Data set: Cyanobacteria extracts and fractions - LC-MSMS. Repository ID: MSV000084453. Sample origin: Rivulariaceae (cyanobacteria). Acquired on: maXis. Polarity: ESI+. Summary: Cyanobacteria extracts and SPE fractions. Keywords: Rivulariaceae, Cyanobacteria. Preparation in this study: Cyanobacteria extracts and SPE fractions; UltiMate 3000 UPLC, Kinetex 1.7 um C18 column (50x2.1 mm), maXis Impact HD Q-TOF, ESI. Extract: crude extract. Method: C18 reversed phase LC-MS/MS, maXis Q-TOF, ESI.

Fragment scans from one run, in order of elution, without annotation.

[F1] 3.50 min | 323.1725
<peaks>
[81.036,16]
[95.054,9]
[105.040,7]
[107.055,7]
[117.043,11]
[119.056,11]
[129.043,8]
[130.974,11]
[131.058,11]
[133.076,12]
[143.060,7]
[147.057,8]
[148.986,9]
[149.074,6]
[151.086,8]
[153.028,14]
[207.116,18]
[263.110,100]
[264.115,12]
[277.129,9]
[281.120,7]
[323.169,13]
</peaks>

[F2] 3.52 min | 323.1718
<peaks>
[91.021,14]
[93.038,11]
[107.019,14]
[117.041,13]
[119.056,17]
[123.051,9]
[130.975,15]
[131.060,21]
[135.090,13]
[139.052,11]
[142.049,11]
[145.076,10]
[148.987,14]
[151.088,18]
[153.028,9]
[159.093,15]
[191.123,10]
[207.117,10]
[263.110,100]
[273.084,11]
[321.156,13]
[323.171,29]
</peaks>

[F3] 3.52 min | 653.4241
<peaks>
[123.050,1]
[301.095,1]
[307.177,2]
[308.182,1]
[341.150,1]
[349.192,1]
[365.180,1]
[365.227,2]
[366.229,2]
[367.194,1]
[367.236,6]
[368.242,1]
[373.187,1]
[409.216,1]
[499.322,28]
[500.324,6]
[501.319,1]
[507.323,1]
[557.247,1]
[651.357,2]
[651.410,5]
[653.424,100]
</peaks>

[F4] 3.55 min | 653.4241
<peaks>
[307.176,3]
[365.215,1]
[367.198,2]
[367.238,6]
[368.243,1]
[409.212,2]
[499.321,34]
[500.323,8]
[501.323,2]
[650.317,1]
[651.288,1]
[651.326,1]
[651.408,7]
[653.425,100]
</peaks>

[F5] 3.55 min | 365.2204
<peaks>
[105.040,19]
[133.074,24]
[135.053,19]
[137.038,17]
[145.038,15]
[159.096,28]
[167.017,16]
[179.064,16]
[195.078,66]
[207.079,18]
[229.057,28]
[240.216,19]
[247.069,36]
[262.198,21]
[265.089,16]
[269.086,18]
[305.129,19]
[307.257,19]
[333.153,30]
[363.172,18]
[363.200,22]
[365.221,100]
</peaks>

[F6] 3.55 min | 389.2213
<peaks>
[79.016,6]
[81.035,5]
[105.040,11]
[177.068,6]
[189.065,6]
[205.061,7]
[205.097,5]
[215.049,6]
[223.071,7]
[225.028,7]
[230.109,7]
[233.061,6]
[235.082,6]
[243.080,6]
[249.094,5]
[251.070,6]
[270.229,6]
[275.107,6]
[303.106,7]
[345.208,5]
[387.205,14]
[389.220,100]
</peaks>

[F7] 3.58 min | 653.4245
<peaks>
[195.081,1]
[307.174,1]
[321.157,1]
[339.206,1]
[367.238,8]
[368.236,1]
[383.209,1]
[389.228,1]
[409.215,1]
[467.289,1]
[497.310,2]
[499.321,29]
[500.326,10]
[501.324,1]
[507.322,1]
[508.335,1]
[513.340,1]
[651.323,1]
[651.407,5]
[653.424,100]
</peaks>

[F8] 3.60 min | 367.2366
<peaks>
[91.022,4]
[105.040,10]
[109.072,4]
[111.014,7]
[117.042,5]
[123.053,4]
[137.034,5]
[150.034,4]
[152.044,5]
[155.059,7]
[177.071,4]
[195.080,15]
[217.065,4]
[229.068,6]
[249.097,4]
[277.091,5]
[325.122,5]
[333.131,4]
[365.155,7]
[365.221,19]
[365.303,6]
[367.236,100]
</peaks>

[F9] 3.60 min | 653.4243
<peaks>
[203.048,1]
[237.060,1]
[255.104,1]
[287.148,1]
[321.154,1]
[333.155,1]
[335.172,1]
[355.167,1]
[365.214,1]
[366.182,1]
[367.237,1]
[409.216,1]
[410.222,1]
[433.220,1]
[497.307,2]
[499.321,29]
[500.326,8]
[501.322,2]
[507.318,1]
[651.304,1]
[651.409,6]
[653.424,100]
</peaks>

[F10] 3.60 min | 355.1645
<peaks>
[123.014,3]
[123.053,4]
[132.016,3]
[145.044,7]
[155.061,3]
[159.092,3]
[165.061,4]
[174.065,5]
[185.077,5]
[194.082,5]
[207.096,3]
[209.059,100]
[210.063,4]
[211.062,5]
[216.099,6]
[227.035,3]
[241.088,49]
[242.091,4]
[339.142,6]
[353.167,4]
[353.217,6]
[355.166,11]
</peaks>

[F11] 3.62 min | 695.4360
<peaks>
[513.337,17]
[514.341,5]
[515.343,1]
[695.436,100]
</peaks>

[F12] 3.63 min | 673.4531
<peaks>
[107.019,15]
[107.055,23]
[123.052,19]
[147.092,19]
[155.082,14]
[161.109,17]
[163.087,14]
[165.067,14]
[165.104,17]
[175.126,16]
[181.100,14]
[183.116,56]
[191.122,19]
[193.065,18]
[223.151,100]
[224.156,14]
[251.112,44]
[263.186,37]
[269.125,28]
[277.129,22]
[333.195,17]
[373.229,18]
</peaks>

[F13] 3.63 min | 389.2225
<peaks>
[97.032,4]
[109.034,5]
[119.054,4]
[121.035,4]
[135.094,4]
[148.993,4]
[177.067,5]
[191.049,4]
[199.009,4]
[217.062,4]
[225.026,9]
[230.109,11]
[241.062,6]
[242.999,4]
[243.099,5]
[259.115,7]
[295.092,7]
[325.165,5]
[349.189,4]
[387.169,6]
[387.204,13]
[389.222,100]
</peaks>

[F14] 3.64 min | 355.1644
<peaks>
[104.000,10]
[105.039,17]
[119.008,9]
[136.037,9]
[145.045,27]
[147.048,8]
[154.051,23]
[156.056,14]
[165.063,46]
[171.080,12]
[174.068,59]
[185.079,24]
[194.085,100]
[198.088,10]
[207.095,40]
[209.059,13]
[216.101,54]
[227.112,12]
[240.121,10]
[282.155,9]
[291.157,24]
[353.146,8]
</peaks>

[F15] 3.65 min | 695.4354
<peaks>
[383.202,1]
[389.219,1]
[401.208,1]
[513.337,18]
[514.340,5]
[515.344,1]
[693.436,1]
[695.436,100]
</peaks>

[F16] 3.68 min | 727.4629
<peaks>
[237.092,1]
[372.209,1]
[513.337,22]
[514.341,6]
[515.344,1]
[727.463,100]
</peaks>

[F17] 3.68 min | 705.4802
<peaks>
[107.055,15]
[119.057,13]
[123.053,19]
[135.090,12]
[145.076,12]
[147.055,13]
[147.091,15]
[151.087,12]
[155.082,20]
[161.108,15]
[163.088,14]
[179.085,12]
[183.116,49]
[195.082,13]
[197.098,12]
[207.083,22]
[223.151,100]
[224.155,15]
[263.185,31]
[265.129,33]
[329.201,14]
[373.265,12]
</peaks>

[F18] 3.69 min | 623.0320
<peaks>
[289.929,4]
[331.943,8]
[351.949,6]
[393.963,15]
[413.969,10]
[415.966,10]
[455.982,14]
[457.979,5]
[475.990,17]
[477.986,27]
[540.004,73]
[541.004,7]
[558.014,24]
[623.032,100]
</peaks>

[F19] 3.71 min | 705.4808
<peaks>
[105.039,14]
[107.055,17]
[119.056,21]
[123.052,22]
[135.090,15]
[147.057,15]
[147.091,16]
[153.030,15]
[155.082,23]
[161.110,18]
[163.088,13]
[165.103,13]
[173.109,15]
[179.085,17]
[179.120,16]
[183.116,46]
[191.121,13]
[207.082,23]
[223.151,100]
[224.154,15]
[263.185,33]
[265.130,30]
</peaks>

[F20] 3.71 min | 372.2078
<peaks>
[152.017,12]
[156.057,6]
[165.063,31]
[172.036,9]
[174.068,34]
[185.080,24]
[194.086,100]
[198.088,20]
[199.062,20]
[203.090,9]
[207.096,66]
[216.101,66]
[221.075,13]
[227.111,12]
[234.122,6]
[240.122,21]
[243.126,8]
[250.100,6]
[256.135,11]
[265.141,48]
[284.997,9]
[372.208,22]
</peaks>

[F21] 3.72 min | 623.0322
<peaks>
[289.930,5]
[331.943,8]
[351.949,6]
[353.946,4]
[393.963,17]
[413.971,11]
[415.966,10]
[455.982,17]
[457.977,4]
[475.989,16]
[477.985,28]
[540.004,81]
[541.007,9]
[558.015,28]
[623.032,100]
</peaks>

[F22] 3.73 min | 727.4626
<peaks>
[237.095,1]
[367.235,1]
[383.200,1]
[401.214,1]
[513.337,24]
[514.341,7]
[515.344,1]
[725.444,1]
[727.463,100]
</peaks>

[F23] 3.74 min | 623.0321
<peaks>
[289.929,5]
[331.944,10]
[351.950,6]
[393.964,16]
[413.969,12]
[415.965,11]
[455.983,16]
[457.978,6]
[475.990,18]
[477.985,28]
[540.004,84]
[541.007,9]
[558.015,28]
[623.032,100]
</peaks>

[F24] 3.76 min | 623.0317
<peaks>
[289.930,6]
[329.946,4]
[331.943,10]
[351.950,8]
[353.946,4]
[393.963,17]
[413.971,12]
[415.966,12]
[455.982,16]
[457.978,6]
[475.988,19]
[477.985,33]
[540.003,85]
[541.006,9]
[558.015,25]
[559.017,4]
[623.032,100]
</peaks>

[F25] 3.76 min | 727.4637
<peaks>
[385.189,1]
[389.220,1]
[401.194,1]
[513.337,23]
[514.341,6]
[515.344,1]
[725.441,1]
[727.463,100]
</peaks>

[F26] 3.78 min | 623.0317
<peaks>
[289.930,6]
[331.944,9]
[351.951,7]
[393.963,18]
[413.969,10]
[415.966,11]
[455.982,15]
[457.980,6]
[475.990,19]
[477.985,30]
[540.004,85]
[541.006,9]
[558.015,25]
[623.031,100]
</peaks>

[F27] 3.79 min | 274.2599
<peaks>
[91.021,5]
[95.052,6]
[105.039,12]
[107.054,5]
[117.040,5]
[119.020,17]
[129.042,9]
[131.058,11]
[133.074,6]
[145.074,10]
[147.093,5]
[157.076,8]
[161.074,10]
[171.093,10]
[173.077,5]
[173.109,5]
[175.090,8]
[189.106,8]
[197.111,6]
[215.098,5]
[231.155,6]
[274.259,100]
</peaks>

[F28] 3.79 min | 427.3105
<peaks>
[82.031,4]
[100.045,14]
[105.039,3]
[127.058,3]
[128.043,61]
[129.047,8]
[130.094,3]
[135.056,2]
[175.090,2]
[230.193,6]
[247.068,2]
[272.244,10]
[381.303,100]
[382.306,24]
[383.309,3]
[387.262,2]
[425.214,2]
[427.309,15]
</peaks>

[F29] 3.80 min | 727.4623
<peaks>
[121.036,1]
[181.099,2]
[215.093,1]
[309.082,2]
[313.161,2]
[365.224,1]
[367.194,2]
[383.232,3]
[389.223,1]
[405.241,1]
[511.312,2]
[513.274,1]
[513.339,22]
[514.336,6]
[515.342,2]
[622.037,1]
[692.316,1]
[695.435,1]
[725.243,2]
[725.282,2]
[725.441,7]
[727.463,100]
</peaks>

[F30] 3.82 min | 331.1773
<peaks>
[95.054,6]
[98.952,100]
[105.041,9]
[107.056,12]
[109.070,7]
[119.059,7]
[121.071,10]
[131.058,8]
[133.033,6]
[133.072,7]
[135.090,6]
[143.060,6]
[145.077,7]
[149.070,7]
[157.076,8]
[161.072,8]
[175.090,8]
[201.105,6]
[272.187,26]
[273.189,11]
[314.214,9]
[331.179,35]
</peaks>

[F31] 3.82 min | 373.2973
<peaks>
[70.028,14]
[83.053,4]
[91.022,3]
[93.037,4]
[97.044,7]
[97.068,4]
[105.038,6]
[107.017,4]
[113.041,8]
[114.025,4]
[115.057,100]
[116.041,43]
[117.044,5]
[121.073,4]
[133.071,9]
[141.042,8]
[240.209,3]
[291.267,4]
[337.274,8]
[338.263,7]
[355.288,5]
[356.269,7]
</peaks>

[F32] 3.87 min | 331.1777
<peaks>
[93.038,6]
[95.054,8]
[98.953,33]
[105.041,8]
[107.021,6]
[109.035,8]
[117.042,15]
[119.056,13]
[123.054,6]
[129.041,6]
[131.058,14]
[135.091,10]
[143.060,8]
[155.061,10]
[157.077,8]
[161.073,6]
[163.084,6]
[201.104,6]
[209.112,6]
[269.082,7]
[272.186,17]
[331.177,100]
</peaks>

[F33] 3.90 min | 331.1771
<peaks>
[81.036,4]
[91.020,5]
[95.054,4]
[98.952,7]
[105.038,4]
[117.041,4]
[119.055,4]
[129.043,7]
[131.057,8]
[136.034,4]
[145.075,7]
[149.072,4]
[157.076,5]
[163.089,4]
[169.080,4]
[213.102,4]
[249.095,7]
[265.167,4]
[271.072,4]
[272.185,5]
[329.267,4]
[331.177,100]
</peaks>

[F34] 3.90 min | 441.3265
<peaks>
[82.031,6]
[109.045,6]
[114.062,4]
[127.058,4]
[142.060,100]
[143.063,9]
[272.244,10]
[381.303,19]
[382.306,4]
[441.326,14]
</peaks>

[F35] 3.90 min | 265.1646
<peaks>
[79.020,3]
[80.996,2]
[91.024,3]
[93.039,3]
[95.021,2]
[95.054,3]
[105.041,3]
[107.019,4]
[109.036,4]
[111.015,3]
[117.041,3]
[121.036,6]
[123.054,7]
[125.066,3]
[131.056,3]
[136.061,11]
[137.069,5]
[145.074,4]
[150.073,3]
[193.067,3]
[225.026,2]
[265.165,100]
</peaks>

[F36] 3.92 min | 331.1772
<peaks>
[69.033,2]
[75.020,45]
[81.036,3]
[91.020,4]
[95.054,3]
[97.069,4]
[107.019,2]
[107.057,2]
[119.058,3]
[121.072,2]
[131.059,2]
[133.074,2]
[135.093,2]
[143.057,2]
[147.092,3]
[155.065,3]
[292.214,2]
[329.270,100]
[331.178,14]
</peaks>

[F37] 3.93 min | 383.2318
<peaks>
[107.018,5]
[109.072,5]
[111.052,5]
[121.037,6]
[145.076,5]
[153.068,7]
[223.113,100]
[224.115,10]
[243.068,5]
[257.085,6]
[263.110,9]
[263.147,17]
[264.147,6]
[287.120,5]
[295.140,33]
[296.142,6]
[317.197,5]
[323.175,5]
[335.211,34]
[341.164,8]
[381.215,10]
[383.227,11]
</peaks>

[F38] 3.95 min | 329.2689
<peaks>
[73.041,6]
[75.019,54]
[81.036,13]
[83.051,7]
[93.037,10]
[95.051,8]
[96.055,6]
[105.038,13]
[107.057,7]
[109.070,8]
[119.056,6]
[131.058,11]
[143.059,6]
[151.086,6]
[153.065,6]
[155.061,6]
[159.094,7]
[161.110,7]
[167.083,7]
[175.088,6]
[327.288,40]
[329.269,100]
</peaks>

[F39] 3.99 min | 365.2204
<peaks>
[91.021,4]
[107.017,2]
[123.014,2]
[128.037,2]
[131.057,3]
[133.072,2]
[137.029,2]
[145.075,2]
[156.070,2]
[157.074,2]
[177.069,2]
[193.099,4]
[195.076,3]
[203.089,2]
[233.093,2]
[247.073,3]
[265.126,14]
[269.090,2]
[305.129,2]
[331.176,4]
[363.207,5]
[365.221,100]
</peaks>

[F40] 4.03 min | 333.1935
<peaks>
[91.021,16]
[93.038,15]
[95.017,11]
[97.070,10]
[105.038,13]
[107.019,10]
[107.057,11]
[109.036,12]
[109.072,15]
[117.041,22]
[119.055,15]
[123.051,11]
[123.089,11]
[131.059,25]
[133.073,17]
[147.055,15]
[149.071,15]
[168.996,10]
[171.095,9]
[173.108,16]
[272.184,9]
[333.192,100]
</peaks>

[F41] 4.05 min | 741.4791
<peaks>
[513.337,22]
[514.340,6]
[515.345,1]
[527.354,1]
[741.479,100]
</peaks>

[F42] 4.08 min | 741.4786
<peaks>
[107.058,1]
[251.110,1]
[267.093,1]
[269.100,1]
[281.039,1]
[299.051,3]
[299.123,2]
[300.277,9]
[301.281,4]
[377.224,2]
[387.198,1]
[387.230,1]
[409.206,1]
[421.244,1]
[513.338,29]
[514.338,7]
[515.352,1]
[738.418,1]
[738.504,1]
[739.367,1]
[739.454,2]
[741.479,100]
</peaks>

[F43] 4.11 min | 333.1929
<peaks>
[81.036,6]
[91.020,6]
[93.037,7]
[105.039,8]
[117.041,6]
[119.056,6]
[129.043,10]
[131.058,15]
[133.073,14]
[137.029,6]
[143.059,10]
[145.076,17]
[147.057,8]
[147.090,5]
[149.071,10]
[157.076,6]
[159.092,8]
[171.037,9]
[171.092,5]
[253.064,5]
[331.182,9]
[333.193,100]
</peaks>

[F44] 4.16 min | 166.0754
<peaks>
[77.003,2]
[79.018,3]
[84.925,6]
[91.022,3]
[95.017,11]
[95.052,3]
[103.024,3]
[105.040,4]
[107.017,3]
[110.006,2]
[123.015,100]
[123.053,2]
[124.019,5]
[151.050,19]
[152.052,3]
</peaks>

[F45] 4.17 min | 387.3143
<peaks>
[70.029,14]
[93.039,7]
[109.034,6]
[113.042,9]
[115.057,100]
[116.040,37]
[133.071,8]
[141.042,11]
[149.072,10]
[154.062,6]
[157.074,7]
[158.058,8]
[159.053,7]
[229.062,7]
[249.065,8]
[268.256,9]
[333.276,10]
[347.174,7]
[351.290,9]
[352.280,9]
[370.281,6]
[385.183,9]
</peaks>

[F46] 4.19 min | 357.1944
<peaks>
[101.039,100]
[107.056,8]
[109.035,10]
[109.070,7]
[117.040,8]
[119.058,7]
[131.059,8]
[133.074,7]
[135.093,7]
[143.058,6]
[155.057,9]
[175.086,6]
[187.054,6]
[240.086,8]
[255.086,6]
[273.090,7]
[298.262,77]
[299.265,7]
[355.173,12]
[355.211,8]
[355.283,41]
[357.195,53]
</peaks>

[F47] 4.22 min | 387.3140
<peaks>
[70.029,24]
[83.051,3]
[97.044,6]
[97.069,4]
[112.047,4]
[113.042,6]
[115.057,100]
[116.042,43]
[133.071,6]
[141.040,7]
[158.060,6]
[187.090,3]
[237.204,4]
[305.281,3]
[333.278,5]
[351.293,7]
[352.276,13]
[353.280,3]
[369.300,5]
[370.285,6]
[385.312,4]
[387.315,6]
</peaks>

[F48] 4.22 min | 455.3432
<peaks>
[82.031,16]
[95.054,3]
[97.068,3]
[105.042,5]
[109.046,10]
[112.082,6]
[127.058,23]
[128.043,100]
[129.046,8]
[135.090,3]
[142.061,5]
[158.058,3]
[158.093,11]
[173.068,3]
[265.238,8]
[300.277,34]
[301.281,7]
[409.336,74]
[410.337,19]
[411.350,8]
[453.239,3]
[455.340,25]
</peaks>

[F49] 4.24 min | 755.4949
<peaks>
[265.130,1]
[379.207,1]
[389.217,1]
[393.247,1]
[437.190,1]
[513.336,19]
[514.342,5]
[515.345,1]
[713.445,1]
[714.454,1]
[753.373,1]
[753.470,1]
[755.494,100]
</peaks>

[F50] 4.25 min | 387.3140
<peaks>
[58.027,10]
[97.042,17]
[113.041,10]
[115.057,100]
[116.040,58]
[147.090,12]
[158.067,26]
[165.066,9]
[172.066,11]
[175.096,20]
[185.079,11]
[194.084,15]
[216.101,9]
[227.086,9]
[237.052,10]
[253.098,12]
[300.278,16]
[305.130,11]
[326.259,12]
[351.291,17]
[385.217,9]
[385.334,68]
</peaks>

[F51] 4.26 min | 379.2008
<peaks>
[109.069,8]
[111.052,8]
[119.057,10]
[123.052,13]
[133.037,7]
[147.056,10]
[151.051,7]
[163.089,16]
[171.037,21]
[178.062,8]
[227.039,7]
[231.120,13]
[243.093,9]
[248.081,9]
[313.128,10]
[321.079,8]
[347.196,9]
[351.078,11]
[377.184,8]
[377.223,9]
[377.255,8]
[379.201,100]
</peaks>

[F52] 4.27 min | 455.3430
<peaks>
[82.030,4]
[100.044,12]
[127.059,4]
[128.043,62]
[129.047,4]
[300.276,5]
[409.336,100]
[410.340,31]
[411.342,4]
[455.344,20]
</peaks>

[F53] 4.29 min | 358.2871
<peaks>
[81.036,28]
[83.051,17]
[93.037,25]
[95.053,44]
[97.032,18]
[97.070,23]
[107.054,30]
[109.071,27]
[111.050,13]
[121.072,100]
[123.089,12]
[125.068,10]
[135.090,75]
[137.107,23]
[149.107,51]
[163.123,16]
[219.193,86]
[220.198,13]
[237.204,72]
[238.206,14]
[286.260,11]
[358.287,21]
</peaks>

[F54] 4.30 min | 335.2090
<peaks>
[87.011,2]
[91.021,4]
[95.054,3]
[107.019,3]
[117.042,5]
[119.057,6]
[129.041,4]
[131.058,4]
[133.076,3]
[143.058,3]
[144.069,3]
[145.076,3]
[163.089,2]
[169.079,3]
[171.093,3]
[177.106,3]
[191.086,2]
[195.090,3]
[255.074,2]
[294.226,3]
[333.193,3]
[335.208,100]
</peaks>

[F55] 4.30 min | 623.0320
<peaks>
[289.930,5]
[290.915,4]
[331.943,9]
[335.209,4]
[351.949,5]
[353.946,4]
[357.191,5]
[393.963,15]
[413.970,12]
[415.966,10]
[455.984,15]
[457.978,4]
[475.990,17]
[477.985,27]
[540.004,79]
[541.006,8]
[558.015,23]
[623.032,100]
</peaks>

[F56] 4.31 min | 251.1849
<peaks>
[67.017,56]
[79.019,34]
[81.036,78]
[82.038,11]
[91.021,21]
[93.037,54]
[95.054,100]
[105.040,13]
[107.055,39]
[109.072,100]
[110.073,10]
[117.040,12]
[119.055,10]
[121.072,22]
[123.088,16]
[131.059,17]
[133.075,14]
[135.056,10]
[135.089,22]
[145.076,9]
[149.110,10]
[159.094,11]
</peaks>

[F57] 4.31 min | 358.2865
<peaks>
[95.054,35]
[107.055,45]
[111.051,42]
[119.055,46]
[121.072,48]
[135.091,66]
[137.034,31]
[149.037,30]
[149.105,34]
[157.074,28]
[179.047,31]
[183.050,31]
[219.193,35]
[237.201,35]
[243.081,64]
[257.097,100]
[269.093,36]
[270.097,29]
[273.087,48]
[275.109,33]
[285.087,51]
[287.107,42]
</peaks>

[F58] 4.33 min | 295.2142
<peaks>
[79.019,37]
[81.036,52]
[83.014,36]
[91.021,73]
[93.037,100]
[95.053,67]
[105.039,67]
[107.056,44]
[109.072,25]
[111.051,29]
[117.041,27]
[119.056,55]
[121.073,34]
[123.052,25]
[131.059,56]
[133.073,61]
[135.090,32]
[145.077,28]
[147.093,46]
[149.107,38]
[165.106,37]
[280.249,44]
</peaks>

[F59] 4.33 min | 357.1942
<peaks>
[81.034,3]
[93.039,4]
[107.057,7]
[109.071,4]
[117.041,6]
[119.056,3]
[121.072,6]
[135.087,5]
[137.033,7]
[179.047,5]
[191.082,4]
[239.086,4]
[243.081,7]
[253.082,6]
[257.096,9]
[273.084,6]
[284.997,4]
[285.093,4]
[317.121,4]
[325.156,4]
[355.172,5]
[357.193,100]
</peaks>

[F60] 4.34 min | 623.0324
<peaks>
[289.932,4]
[290.914,4]
[331.944,9]
[351.951,7]
[353.946,4]
[393.964,15]
[413.969,10]
[415.966,11]
[455.983,14]
[457.978,4]
[475.990,17]
[477.985,28]
[540.004,75]
[541.006,9]
[558.015,24]
[623.032,100]
</peaks>

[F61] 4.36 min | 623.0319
<peaks>
[289.930,5]
[331.944,10]
[351.951,7]
[353.948,5]
[393.963,18]
[413.972,12]
[415.966,13]
[455.981,15]
[457.979,5]
[475.989,19]
[477.986,30]
[540.004,87]
[541.008,8]
[558.015,27]
[623.032,100]
</peaks>

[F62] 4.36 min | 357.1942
<peaks>
[93.037,9]
[95.054,8]
[105.039,10]
[107.054,6]
[119.057,8]
[129.039,9]
[131.061,12]
[133.075,7]
[145.077,6]
[147.092,6]
[165.064,5]
[171.096,5]
[175.010,11]
[187.092,6]
[205.061,5]
[214.976,5]
[225.148,4]
[229.054,6]
[243.082,5]
[257.089,7]
[297.086,5]
[357.193,100]
</peaks>

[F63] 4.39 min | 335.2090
<peaks>
[79.019,6]
[81.036,10]
[91.023,7]
[95.054,10]
[105.039,12]
[111.050,7]
[119.057,7]
[121.039,7]
[123.054,8]
[129.041,8]
[131.057,11]
[133.077,14]
[145.074,12]
[149.071,9]
[155.061,7]
[157.075,12]
[169.079,11]
[171.095,15]
[173.108,9]
[197.111,11]
[333.189,11]
[335.209,100]
</peaks>
